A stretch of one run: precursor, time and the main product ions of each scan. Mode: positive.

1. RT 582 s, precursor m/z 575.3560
99.091   29 | 140.107   101 | 141.112   39 | 250.145   26 | 252.126   20 | 281.197   171 | 282.199   28 | 298.224   36 | 484.242   21 | 526.265   61 | 544.278   106 | 545.276   38 | 573.337   46 | 575.355   1000

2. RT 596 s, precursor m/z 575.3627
99.091   27 | 140.106   61 | 141.113   31 | 250.144   24 | 281.197   183 | 282.202   32 | 298.223   33 | 526.263   52 | 544.275   103 | 545.282   30 | 575.354   1000

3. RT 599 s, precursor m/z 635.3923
140.107   100 | 221.165   49 | 266.186   392 | 267.188   55 | 291.182   54 | 308.208   31 | 309.192   74 | 543.318   147 | 544.324   39 | 585.339   566 | 586.344   192 | 603.351   1000 | 604.353   310 | 605.358   53

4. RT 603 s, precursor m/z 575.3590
99.091   37 | 140.106   29 | 250.142   26 | 256.202   23 | 281.198   182 | 282.199   40 | 298.223   53 | 526.266   70 | 544.277   154 | 545.275   25 | 575.355   1000

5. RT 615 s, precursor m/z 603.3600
140.107   331 | 141.111   51 | 221.165   51 | 264.172   56 | 266.186   305 | 445.233   52 | 543.317   161 | 544.323   61 | 583.321   73 | 584.324   55 | 585.339   1000 | 586.343   366 | 587.347   61 | 603.354   361

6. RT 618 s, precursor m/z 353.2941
95.086   36 | 114.102   583 | 115.106   31 | 130.097   80 | 137.132   38 | 158.093   37 | 250.228   1000 | 251.231   177 | 266.222   651 | 267.227   128 | 294.216   30

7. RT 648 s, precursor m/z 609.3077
138.090   40 | 140.107   122 | 141.113   76 | 279.180   52 | 281.196   208 | 607.303   138 | 609.314   1000

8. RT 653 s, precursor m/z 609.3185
140.107   89 | 141.113   53 | 281.198   210 | 282.199   38 | 298.223   34 | 607.303   75 | 609.316   1000

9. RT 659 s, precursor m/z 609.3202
140.107   83 | 281.197   228 | 282.199   42 | 298.224   29 | 607.301   30 | 609.316   1000

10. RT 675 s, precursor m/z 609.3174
140.107   31 | 210.123   15 | 256.202   22 | 263.188   20 | 281.197   221 | 282.199   31 | 284.105   20 | 298.223   44 | 609.318   1000

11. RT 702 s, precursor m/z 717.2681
140.107   364 | 141.113   105 | 159.124   101 | 266.185   76 | 308.207   346 | 309.207   54 | 577.272   64 | 619.302   682 | 620.303   209 | 621.301   212 | 635.293   54 | 637.310   1000 | 638.314   330 | 639.312   343

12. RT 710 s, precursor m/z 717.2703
140.106   340 | 141.112   91 | 159.124   101 | 266.186   93 | 308.207   301 | 309.207   76 | 577.280   72 | 619.299   623 | 620.302   220 | 621.299   174 | 635.294   74 | 637.310   1000 | 638.315   329 | 639.311   256

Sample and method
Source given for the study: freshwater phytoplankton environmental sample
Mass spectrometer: impact
Sample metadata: material: plankton net biomass from pond surface water; extract: 75% methanol in water; setting: eutrophic fishpond; method: C18 reversed-phase, ESI positive, Bruker Impact HD QTOF
Dataset: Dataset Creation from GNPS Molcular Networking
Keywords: cyanobacteria, cyanopeptides, eutrophication, harmful bloom
MassIVE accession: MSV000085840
